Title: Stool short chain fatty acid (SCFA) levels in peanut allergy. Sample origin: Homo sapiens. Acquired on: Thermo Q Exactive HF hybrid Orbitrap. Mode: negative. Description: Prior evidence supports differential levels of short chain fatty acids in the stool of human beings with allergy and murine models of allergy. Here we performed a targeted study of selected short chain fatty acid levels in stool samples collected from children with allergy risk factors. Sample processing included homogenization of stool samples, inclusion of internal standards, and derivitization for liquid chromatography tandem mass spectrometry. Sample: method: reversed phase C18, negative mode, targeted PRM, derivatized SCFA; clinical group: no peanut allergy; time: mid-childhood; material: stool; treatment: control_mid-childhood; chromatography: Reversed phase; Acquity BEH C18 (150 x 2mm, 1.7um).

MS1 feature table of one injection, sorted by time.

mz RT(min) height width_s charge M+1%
171.831 10.13 3.9e4 6 - -
310.998 10.14 2.3e5 15 - -
171.831 10.17 3.5e4 3 - -
206.057 10.19 1.0e5 3 1 10
171.831 10.24 4.0e4 3 - -
171.831 10.25 4.0e4 1 - -
216.966 10.26 2.4e6 3 1 7
296.998 10.26 2.2e5 7 - -
305.082 10.27 6.3e4 3 1 19
171.831 10.30 3.8e4 3 - -
323.115 10.30 3.6e4 3 - -
171.831 10.32 3.7e4 1 - -
376.986 10.33 5.9e4 25 - -
260.916 10.34 1.4e5 4 1 6
171.831 10.34 3.5e4 1 - -
355.004 10.35 4.0e4 34 - -
171.831 10.39 4.0e4 5 - -
329.234 10.41 3.5e4 3 - -
334.121 10.43 3.8e4 3 - -
171.831 10.43 4.0e4 2 - -
171.831 10.48 3.7e4 2 - -
281.003 10.49 4.1e4 8 - -
278.987 10.51 4.9e4 10 - -
171.831 10.53 3.9e4 4 - -
171.831 10.57 3.6e4 1 - -
351.124 10.58 5.0e4 3 1 20
171.831 10.59 3.5e4 3 - -
256.986 10.59 6.0e4 15 - -
227.129 10.59 3.6e4 4 - -
329.234 10.62 4.2e4 3 - -
284.104 10.63 1.2e6 3 1 16
166.050 10.63 8.3e4 3 - -
320.081 10.63 8.0e4 3 1 19
347.100 10.63 5.1e4 3 1 15
234.052 10.64 8.8e4 3 1 14
261.189 10.65 4.0e4 3 - -
251.093 10.67 2.0e5 5 1 14
207.102 10.68 6.9e4 6 - -
171.831 10.71 3.8e4 3 - -
250.120 10.73 2.4e5 3 1 12
171.831 10.76 3.8e4 3 - -
216.966 10.77 1.8e5 3 1 7
199.076 10.77 1.0e5 3 1 14
240.991 10.78 1.4e5 6 1 8
305.007 10.78 4.9e4 6 - -
243.006 10.79 5.0e4 6 - -
171.831 10.81 5.5e4 4 - -
236.068 10.82 7.5e4 3 - -
193.087 10.84 2.8e5 5 1 13
171.831 10.88 3.8e4 2 - -
243.160 10.90 1.2e5 3 1 13
171.831 10.91 4.1e4 5 - -
206.057 10.94 2.3e5 3 1 11
